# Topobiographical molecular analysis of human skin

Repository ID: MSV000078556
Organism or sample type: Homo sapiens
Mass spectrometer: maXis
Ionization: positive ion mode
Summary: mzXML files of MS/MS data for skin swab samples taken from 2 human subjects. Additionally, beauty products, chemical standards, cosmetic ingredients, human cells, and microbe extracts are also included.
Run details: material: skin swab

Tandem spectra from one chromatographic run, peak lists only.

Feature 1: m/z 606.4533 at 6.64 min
VS (over 50%) at m/z 130.065; 133.080; 157.096; 163.116; 185.134; 193.087; 208.056; 209.135; 221.131; 229.198; 326.142; 417.230; 461.777; 464.236; 558.998; 598.271; 603.471; 604.893.

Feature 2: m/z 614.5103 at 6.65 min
VS (over 50%) at m/z 597.456.
S (20 to 50%) at m/z 133.086; 231.192; 337.102; 415.255; 598.463.
M (5 to 20%) at m/z 107.087; 171.115; 189.045; 217.190; 221.138; 231.010; 250.151; 265.172; 271.260; 301.268; 309.212; 322.072.

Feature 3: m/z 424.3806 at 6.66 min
VS (over 50%) at m/z 407.336.
S (20 to 50%) at m/z 239.148; 408.339.
M (5 to 20%) at m/z 133.086; 169.194; 177.111; 213.220; 221.140; 240.153; 257.249; 301.273; 363.306; 409.342.
W (up to 5%) at m/z 404.323.

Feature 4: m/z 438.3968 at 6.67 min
VS (over 50%) at m/z 421.352.
S (20 to 50%) at m/z 239.148; 422.355.
M (5 to 20%) at m/z 105.071; 133.086; 144.076; 155.099; 161.139; 166.090; 177.111; 221.135; 222.136; 227.240; 240.151; 257.250; 280.243; 310.150; 315.297.

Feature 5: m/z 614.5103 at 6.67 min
VS (over 50%) at m/z 415.261; 597.456.
S (20 to 50%) at m/z 133.086; 177.110; 309.191; 337.102; 598.462.
M (5 to 20%) at m/z 117.072; 161.098; 184.210; 221.136; 227.234; 264.178; 271.158; 297.240; 307.229; 371.233; 612.481.

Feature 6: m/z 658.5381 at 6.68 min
VS (over 50%) at m/z 641.481.
S (20 to 50%) at m/z 117.092; 133.084; 177.114; 459.287; 561.390; 642.483.
M (5 to 20%) at m/z 109.026; 161.118; 202.139; 221.138; 263.145; 271.266; 347.143; 347.277; 450.372; 543.409; 656.499.

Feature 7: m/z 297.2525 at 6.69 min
VS (over 50%) at m/z 257.247.
S (20 to 50%) at m/z 258.250.
M (5 to 20%) at m/z 103.075; 112.120; 149.133; 166.169; 191.183; 217.199; 218.193; 234.240; 237.124; 239.237; 259.261; 275.257; 276.835; 277.716; 289.279; 295.253.

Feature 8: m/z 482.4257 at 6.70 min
VS (over 50%) at m/z 283.174; 465.377.
M (5 to 20%) at m/z 112.118; 113.133; 133.085; 134.091; 177.112; 188.100; 209.190; 221.133; 233.167; 239.147; 265.162; 271.261; 316.293; 422.885; 466.382; 467.381.

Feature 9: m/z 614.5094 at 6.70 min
VS (over 50%) at m/z 597.457.
S (20 to 50%) at m/z 337.103; 415.249; 612.473.
M (5 to 20%) at m/z 113.136; 133.085; 141.125; 183.209; 184.221; 221.139; 252.177; 265.167; 390.810; 416.257; 421.390; 598.464; 599.448; 612.975.

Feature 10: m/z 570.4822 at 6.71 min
VS (over 50%) at m/z 177.113; 553.429; 554.436.
S (20 to 50%) at m/z 371.224; 555.430.
M (5 to 20%) at m/z 113.061; 155.098; 183.209; 191.101; 221.136; 271.262; 291.731; 324.134; 326.138; 327.203; 339.210; 465.377; 553.516.

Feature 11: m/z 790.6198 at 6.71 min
VS (over 50%) at m/z 693.470; 694.477.
S (20 to 50%) at m/z 221.134; 265.171; 601.313; 690.538; 773.555; 774.569.
M (5 to 20%) at m/z 177.111; 203.864; 251.130; 265.109; 373.193; 675.143; 717.412; 730.754; 777.398; 787.421.

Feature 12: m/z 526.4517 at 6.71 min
VS (over 50%) at m/z 509.402.
S (20 to 50%) at m/z 327.199; 510.403.
M (5 to 20%) at m/z 105.034; 133.086; 177.112; 183.212; 221.148; 265.161; 271.264; 283.178; 315.285; 328.201; 421.274; 421.351; 465.372; 473.357; 511.412.

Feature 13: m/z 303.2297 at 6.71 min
VS (over 50%) at m/z 145.085.
S (20 to 50%) at m/z 201.147.
M (5 to 20%) at m/z 89.024; 96.959; 99.008; 107.067; 113.059; 129.090; 137.133; 146.088; 151.111; 155.072; 199.174; 202.151; 247.901; 261.085; 261.184; 291.120.

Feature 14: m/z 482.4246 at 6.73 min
VS (over 50%) at m/z 283.174; 465.377.
S (20 to 50%) at m/z 133.084; 177.110; 466.380.
M (5 to 20%) at m/z 134.091; 195.137; 199.126; 221.142; 284.185; 291.269; 293.251; 315.289; 315.323; 354.816; 413.206; 467.392; 480.230.

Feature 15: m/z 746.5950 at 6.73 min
VS (over 50%) at m/z 729.534; 730.528.
S (20 to 50%) at m/z 133.083; 138.972; 147.103; 163.068; 177.113; 179.183; 221.139; 271.256; 283.167; 291.198; 325.193; 450.165; 476.777; 503.311.
M (5 to 20%) at m/z 199.140; 213.221.

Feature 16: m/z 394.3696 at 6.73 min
VS (over 50%) at m/z 195.122; 377.326.
S (20 to 50%) at m/z 133.087; 325.198; 378.325.
M (5 to 20%) at m/z 89.060; 107.083; 130.081; 167.029; 170.189; 177.114; 196.125; 227.072; 266.098; 273.175; 311.249; 312.257; 333.068.

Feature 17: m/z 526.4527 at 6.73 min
VS (over 50%) at m/z 327.202; 509.404.
S (20 to 50%) at m/z 133.086; 510.407.
M (5 to 20%) at m/z 151.094; 166.087; 177.114; 183.209; 199.128; 221.138; 265.161; 315.286; 316.290; 328.204; 341.315; 421.266; 492.374; 507.389.

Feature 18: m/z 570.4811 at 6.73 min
VS (over 50%) at m/z 371.226; 553.430.
S (20 to 50%) at m/z 133.087; 177.111; 554.430.
M (5 to 20%) at m/z 117.093; 183.207; 221.137; 265.165; 271.256; 313.186; 325.201; 426.844; 553.495; 555.434; 559.945; 560.445; 568.434.

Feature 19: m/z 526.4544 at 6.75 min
VS (over 50%) at m/z 327.201; 509.407.
S (20 to 50%) at m/z 133.086; 510.407.
M (5 to 20%) at m/z 177.113; 183.211; 184.214; 221.139; 265.158; 309.187; 310.176; 310.346; 315.291; 328.203; 421.352; 510.035; 511.409; 516.327.

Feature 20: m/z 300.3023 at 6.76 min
VS (over 50%) at m/z 257.247; 258.252; 283.263.
S (20 to 50%) at m/z 95.087; 109.101; 111.115; 123.118; 137.131; 145.086; 152.151; 163.146; 188.169; 239.239; 245.230; 246.234; 263.240; 275.256; 282.277.

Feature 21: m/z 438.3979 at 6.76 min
VS (over 50%) at m/z 239.148; 421.352.
S (20 to 50%) at m/z 133.087; 422.357.
M (5 to 20%) at m/z 99.117; 130.077; 151.096; 155.097; 177.111; 195.122; 196.124; 240.152; 243.151; 265.247; 266.172; 271.265; 371.242; 423.372.

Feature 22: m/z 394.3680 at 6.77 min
VS (over 50%) at m/z 195.122; 377.323.
S (20 to 50%) at m/z 133.085; 378.327.
M (5 to 20%) at m/z 127.147; 149.022; 151.095; 177.109; 196.130; 241.078; 263.238; 315.290; 317.947; 351.178; 376.909.
W (up to 5%) at m/z 379.317.

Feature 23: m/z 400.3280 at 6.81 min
VS (over 50%) at m/z 157.014; 185.079; 259.153.
S (20 to 50%) at m/z 129.019; 133.087; 213.076; 217.037.
M (5 to 20%) at m/z 118.077; 131.054; 139.003; 256.075; 259.204; 273.093; 297.162; 329.161; 353.372; 362.236; 397.374.

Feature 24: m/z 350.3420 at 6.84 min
VS (over 50%) at m/z 151.097.
S (20 to 50%) at m/z 115.086; 333.299.
M (5 to 20%) at m/z 107.069; 133.087; 141.167; 152.100; 334.299.
W (up to 5%) at m/z 181.080; 221.188; 233.188; 267.159; 286.134.

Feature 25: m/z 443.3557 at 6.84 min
VS (over 50%) at m/z 99.044; 124.084; 149.131; 171.101; 189.116; 191.142; 203.181; 209.153; 227.138; 241.161; 263.235; 337.178; 365.308; 400.694; 405.300; 423.357; 425.338; 427.370.

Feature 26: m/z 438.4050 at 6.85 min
VS (over 50%) at m/z 133.087; 239.148; 421.351.
S (20 to 50%) at m/z 355.286; 422.354.
M (5 to 20%) at m/z 116.106; 117.090; 177.110; 195.125; 202.171; 240.152; 271.264; 315.292; 356.285; 378.203; 419.116; 419.269; 436.369.

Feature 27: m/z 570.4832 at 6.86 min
VS (over 50%) at m/z 371.229; 553.432; 554.435.
S (20 to 50%) at m/z 133.086; 177.111.
M (5 to 20%) at m/z 99.077; 145.049; 221.140; 254.075; 261.123; 267.995; 283.168; 315.289; 509.399; 511.149; 536.993; 555.436; 568.438.

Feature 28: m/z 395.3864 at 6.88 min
VS (over 50%) at m/z 195.122.
S (20 to 50%) at m/z 133.087; 196.126; 377.326.
M (5 to 20%) at m/z 107.067; 123.118; 134.089; 137.133; 143.094; 155.015; 173.130; 177.112; 183.211; 236.986; 304.188; 322.679; 347.206; 378.331.

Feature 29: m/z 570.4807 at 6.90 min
VS (over 50%) at m/z 371.228; 553.431.
S (20 to 50%) at m/z 177.113; 554.432.
M (5 to 20%) at m/z 113.059; 155.109; 175.097; 178.115; 183.213; 265.161; 275.216; 283.186; 315.291; 389.851; 459.280; 475.319; 487.353; 555.451.

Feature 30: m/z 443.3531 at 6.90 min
VS (over 50%) at m/z 107.069; 112.089; 142.114; 221.223; 227.177; 240.157; 241.156; 281.132; 301.178; 327.194; 329.190; 334.936; 335.300; 422.366; 423.369; 425.371.

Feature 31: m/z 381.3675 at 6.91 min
VS (over 50%) at m/z 105.068; 121.102; 125.131; 133.102; 145.101; 159.117; 197.126; 261.259; 287.274.
S (20 to 50%) at m/z 111.078; 123.118; 128.064; 148.125; 208.142; 209.207; 227.180; 228.185; 281.265.

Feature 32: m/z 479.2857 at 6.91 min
VS (over 50%) at m/z 283.174; 399.310; 465.377.
M (5 to 20%) at m/z 89.056; 111.043; 133.086; 177.111; 179.180; 183.212; 213.131; 221.139; 229.195; 245.076; 265.161; 309.051; 400.312; 466.381; 477.263.

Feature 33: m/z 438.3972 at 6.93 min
VS (over 50%) at m/z 239.148; 421.352.
S (20 to 50%) at m/z 133.087; 177.112; 422.353.
M (5 to 20%) at m/z 151.092; 195.121; 240.150; 315.288; 316.286.
W (up to 5%) at m/z 135.101; 183.211; 423.363.

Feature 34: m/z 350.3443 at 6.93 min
VS (over 50%) at m/z 151.096.
S (20 to 50%) at m/z 333.300.
M (5 to 20%) at m/z 113.126; 119.095; 133.088; 134.092; 141.165; 152.103; 183.211; 189.162; 218.199; 247.103; 268.265; 303.190; 318.287; 331.272; 334.301; 348.274.

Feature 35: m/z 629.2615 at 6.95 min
VS (over 50%) at m/z 141.114; 163.076; 164.077; 309.280; 337.110; 370.142; 626.432.
S (20 to 50%) at m/z 125.131; 147.104; 159.121; 214.156; 261.108; 293.179; 315.290; 430.293; 431.331; 466.723; 545.356.

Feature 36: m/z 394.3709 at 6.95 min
VS (over 50%) at m/z 195.123; 377.328.
M (5 to 20%) at m/z 96.936; 133.086; 149.027; 151.096; 157.089; 177.110; 178.115; 183.206; 239.235; 243.060; 289.213; 315.282; 341.190; 371.060; 378.328; 379.345.

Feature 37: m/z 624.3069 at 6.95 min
VS (over 50%) at m/z 163.075.
S (20 to 50%) at m/z 105.032; 221.117; 369.129.
M (5 to 20%) at m/z 125.100; 149.029; 163.151; 164.078; 168.995; 222.124; 235.153; 272.220; 309.701; 337.114; 427.175; 427.364; 607.257; 622.441.

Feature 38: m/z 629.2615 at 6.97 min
VS (over 50%) at m/z 149.097; 164.076; 241.186; 329.749; 333.224; 490.756.
S (20 to 50%) at m/z 109.099; 123.081; 128.084; 142.097; 163.076; 166.090; 198.148; 251.202; 273.714; 307.205; 311.250; 373.757.

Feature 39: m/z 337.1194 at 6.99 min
VS (over 50%) at m/z 265.256; 335.255.
S (20 to 50%) at m/z 109.098; 171.140; 186.875; 291.198; 308.220; 316.289; 321.276; 335.119.

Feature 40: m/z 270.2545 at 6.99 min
VS (over 50%) at m/z 229.216.
S (20 to 50%) at m/z 211.206; 230.219.
M (5 to 20%) at m/z 95.083; 109.101; 111.079; 123.116; 125.131; 191.178; 247.228.
W (up to 5%) at m/z 111.116; 153.127; 229.270; 248.231.

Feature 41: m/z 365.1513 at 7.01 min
VS (over 50%) at m/z 128.984; 189.110; 236.029; 243.101; 251.048; 285.133; 303.153; 332.702; 343.132; 343.217; 345.072; 363.209.
S (20 to 50%) at m/z 130.999; 201.148; 319.155; 321.159; 326.163.

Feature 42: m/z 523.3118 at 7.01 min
VS (over 50%) at m/z 443.334.
S (20 to 50%) at m/z 509.403.
M (5 to 20%) at m/z 133.086; 145.123; 177.112; 199.146; 280.163; 315.292; 327.195; 423.362; 444.333; 445.345; 491.364; 507.514; 509.509; 510.318; 510.420; 521.220.

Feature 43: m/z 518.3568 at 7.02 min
VS (over 50%) at m/z 421.351.
S (20 to 50%) at m/z 422.357; 438.381.
M (5 to 20%) at m/z 165.046; 187.079; 200.137; 214.171; 239.146; 261.043; 267.263; 281.112; 361.290; 388.396; 429.324; 443.331; 451.165; 458.330; 491.734.

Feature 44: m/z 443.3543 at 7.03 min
VS (over 50%) at m/z 151.101; 164.921; 299.208; 307.198; 423.355; 441.323.
S (20 to 50%) at m/z 119.088; 143.082; 271.150; 272.167; 399.171; 404.831; 409.352; 441.371.

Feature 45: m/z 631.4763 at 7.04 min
VS (over 50%) at m/z 261.109; 409.126; 629.230.
M (5 to 20%) at m/z 123.120; 142.161; 172.051; 189.015; 207.065; 225.194; 237.026; 301.265; 311.292; 325.270; 507.200; 508.193; 510.219; 623.950; 629.460.

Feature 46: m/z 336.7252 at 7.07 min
VS (over 50%) at m/z 158.999; 198.854; 220.027; 278.252; 313.048; 316.173; 325.202; 332.212; 334.216; 335.218.

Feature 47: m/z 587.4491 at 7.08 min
VS (over 50%) at m/z 578.906.
S (20 to 50%) at m/z 123.118; 133.953; 177.108; 241.260; 261.106; 263.128; 334.012; 349.760; 410.386; 504.344; 509.398; 539.300; 567.861; 571.410; 579.416; 581.889; 583.886.

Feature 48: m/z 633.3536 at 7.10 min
VS (over 50%) at m/z 513.371.
S (20 to 50%) at m/z 109.103; 121.029; 142.934; 161.098; 220.154; 221.131; 236.216; 237.075; 244.031; 337.102; 385.323; 393.246; 396.332; 396.989; 612.338; 629.464; 630.467.

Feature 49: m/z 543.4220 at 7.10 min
VS (over 50%) at m/z 534.890; 535.390.
S (20 to 50%) at m/z 102.066; 124.077; 155.099; 377.212; 405.223; 461.801; 467.355; 475.314; 501.499; 519.494; 526.373; 529.497; 534.974; 535.897; 537.357.
M (5 to 20%) at m/z 221.139.

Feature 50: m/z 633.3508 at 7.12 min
VS (over 50%) at m/z 513.375.
S (20 to 50%) at m/z 117.068; 143.106; 193.049; 193.129; 195.060; 222.141; 265.108; 283.110; 288.196; 371.252; 395.766; 455.334; 465.380; 469.365; 533.614; 543.292; 626.943.

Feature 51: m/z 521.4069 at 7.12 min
VS (over 50%) at m/z 512.872; 513.372; 515.352.
S (20 to 50%) at m/z 133.087; 513.877; 519.363.
M (5 to 20%) at m/z 102.070; 134.087; 274.188; 299.215; 321.206; 329.310; 333.186; 361.725; 376.206; 379.406; 478.084; 515.234.

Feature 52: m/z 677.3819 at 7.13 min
VS (over 50%) at m/z 365.137; 557.404.
S (20 to 50%) at m/z 146.095; 195.061; 210.962; 221.143; 274.172; 337.101; 366.137; 558.403; 559.411.
M (5 to 20%) at m/z 142.936; 293.182; 462.284; 526.332; 557.464; 597.464; 648.557.

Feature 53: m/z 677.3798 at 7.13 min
VS (over 50%) at m/z 365.133; 557.399.
S (20 to 50%) at m/z 124.082; 125.098; 133.085; 149.104; 177.110; 239.121; 250.830; 286.212; 298.167; 366.140; 518.262; 549.371; 558.408; 613.392; 641.468; 663.462.

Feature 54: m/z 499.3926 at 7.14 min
VS (over 50%) at m/z 490.857; 491.359.
S (20 to 50%) at m/z 491.861; 493.336; 493.839.
M (5 to 20%) at m/z 133.086; 199.126; 221.143; 252.164; 254.147; 296.199; 333.192; 349.782; 384.233; 395.228; 413.288; 482.349; 492.358.

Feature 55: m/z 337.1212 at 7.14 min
VS (over 50%) at m/z 107.067; 107.087; 241.161; 311.180; 312.191.

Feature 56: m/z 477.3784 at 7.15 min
VS (over 50%) at m/z 468.844.
S (20 to 50%) at m/z 469.346.
M (5 to 20%) at m/z 133.085; 144.076; 177.112; 333.185; 349.771; 362.229; 370.733; 373.217; 373.711; 404.272; 445.402; 460.343; 469.844; 471.321; 471.825; 472.329.

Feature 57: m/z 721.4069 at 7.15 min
VS (over 50%) at m/z 239.090; 365.134; 601.433; 603.441; 620.435.
S (20 to 50%) at m/z 121.101; 159.118; 191.109; 239.121; 273.172; 309.140; 465.334; 602.431; 619.444; 641.472; 642.494; 677.392; 719.465.

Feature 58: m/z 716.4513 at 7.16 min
VS (over 50%) at m/z 619.442.
S (20 to 50%) at m/z 620.442.
M (5 to 20%) at m/z 97.098; 111.083; 123.114; 159.118; 215.176; 297.244; 310.745; 389.319; 518.507; 596.339; 597.341; 621.444; 671.109; 679.323; 699.457; 714.478.

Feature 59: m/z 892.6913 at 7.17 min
VS (over 50%) at m/z 795.539.
S (20 to 50%) at m/z 179.132; 198.078; 325.241; 351.394; 353.215; 485.761; 503.331; 796.550; 875.637; 876.638.
M (5 to 20%) at m/z 171.137; 173.130; 191.153; 207.016; 265.158; 395.347; 457.348.

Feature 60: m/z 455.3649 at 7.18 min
VS (over 50%) at m/z 446.831.
S (20 to 50%) at m/z 447.333; 449.309; 449.805.
M (5 to 20%) at m/z 177.111; 221.138; 231.954; 266.156; 325.296; 326.706; 340.215; 348.715; 351.196; 377.214; 413.268; 418.341; 438.319; 447.829.

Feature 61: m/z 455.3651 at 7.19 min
VS (over 50%) at m/z 446.832.
S (20 to 50%) at m/z 447.332; 447.835; 449.313.
M (5 to 20%) at m/z 188.104; 215.182; 310.672; 320.177; 325.285; 347.196; 348.729; 351.196; 406.795; 438.316; 449.811; 450.305; 450.710; 453.332.

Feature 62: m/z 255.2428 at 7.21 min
VS (over 50%) at m/z 135.116; 219.211; 237.221.
S (20 to 50%) at m/z 95.086; 97.064; 107.087; 121.101; 123.116; 125.097; 139.112; 149.133; 153.127; 163.148; 167.144; 177.163; 220.217.
M (5 to 20%) at m/z 111.082; 163.077.

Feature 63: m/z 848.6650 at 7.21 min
VS (over 50%) at m/z 227.198; 807.989; 845.553.
S (20 to 50%) at m/z 109.099; 117.094; 133.087; 203.022; 273.189; 325.276; 391.935; 393.223; 544.318; 675.987; 677.863; 807.319; 810.021; 831.598; 846.542.

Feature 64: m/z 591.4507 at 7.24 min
VS (over 50%) at m/z 411.362.
S (20 to 50%) at m/z 412.366.
M (5 to 20%) at m/z 429.371.
W (up to 5%) at m/z 413.370; 430.374.

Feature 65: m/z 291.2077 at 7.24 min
VS (over 50%) at m/z 161.060; 179.070.
S (20 to 50%) at m/z 133.065.
M (5 to 20%) at m/z 103.053; 109.061; 115.959; 118.040; 131.049; 162.062; 180.073; 270.177.
W (up to 5%) at m/z 178.057; 208.888.

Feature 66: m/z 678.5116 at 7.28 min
VS (over 50%) at m/z 365.134.
S (20 to 50%) at m/z 169.070; 197.078; 253.099; 274.211; 313.275; 331.217; 332.807; 337.107; 366.127; 373.241; 374.258; 413.255; 467.371; 659.530; 674.532; 675.532; 676.290.

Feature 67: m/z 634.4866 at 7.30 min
VS (over 50%) at m/z 110.106; 149.131; 212.052; 231.098; 251.278; 274.857; 278.176; 279.833; 293.169; 312.170; 365.174; 383.245; 431.395; 435.418; 613.480; 614.485; 631.413; 631.518.

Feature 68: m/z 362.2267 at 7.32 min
VS (over 50%) at m/z 163.075; 232.075; 250.087.
S (20 to 50%) at m/z 105.033.
M (5 to 20%) at m/z 128.052; 164.077; 177.071; 178.078; 203.071; 204.080; 233.078; 234.078; 251.089.
W (up to 5%) at m/z 206.093; 271.161; 299.208.

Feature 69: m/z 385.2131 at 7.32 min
VS (over 50%) at m/z 272.068; 383.277.
S (20 to 50%) at m/z 120.064; 165.164; 173.132; 217.193; 247.879; 267.263; 273.075; 292.278; 293.179; 293.305; 319.160; 333.242; 340.317; 355.178; 362.236; 383.234.

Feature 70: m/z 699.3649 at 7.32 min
VS (over 50%) at m/z 177.090; 337.103.
S (20 to 50%) at m/z 105.033; 337.168; 338.108; 377.196.
M (5 to 20%) at m/z 178.094; 207.105; 221.131; 335.238; 378.202; 386.385; 391.262; 487.318; 506.250; 511.657; 577.294; 578.310.

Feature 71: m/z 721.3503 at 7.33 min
VS (over 50%) at m/z 157.089; 177.089; 178.093; 201.112; 365.134; 719.451.
S (20 to 50%) at m/z 133.089; 165.096; 169.073; 250.086; 340.710; 349.024; 356.226; 378.202; 419.177; 483.367; 709.960; 719.504.

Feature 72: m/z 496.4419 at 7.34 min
VS (over 50%) at m/z 479.393.
S (20 to 50%) at m/z 283.175; 480.399.
M (5 to 20%) at m/z 133.085; 177.112; 239.148; 285.280; 391.332; 481.398.

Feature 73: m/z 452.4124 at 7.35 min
VS (over 50%) at m/z 435.366.
S (20 to 50%) at m/z 133.084; 177.110; 239.149; 369.295; 436.372.
M (5 to 20%) at m/z 134.086; 240.157; 241.252; 286.279; 329.303; 370.302; 371.303; 395.366; 410.367; 413.377; 432.333; 437.379.

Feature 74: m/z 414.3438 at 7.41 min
VS (over 50%) at m/z 111.083; 112.086; 159.121; 163.144; 199.123; 215.022; 273.031; 283.266; 289.254; 310.269; 334.329; 384.282; 395.355; 395.402; 411.374.
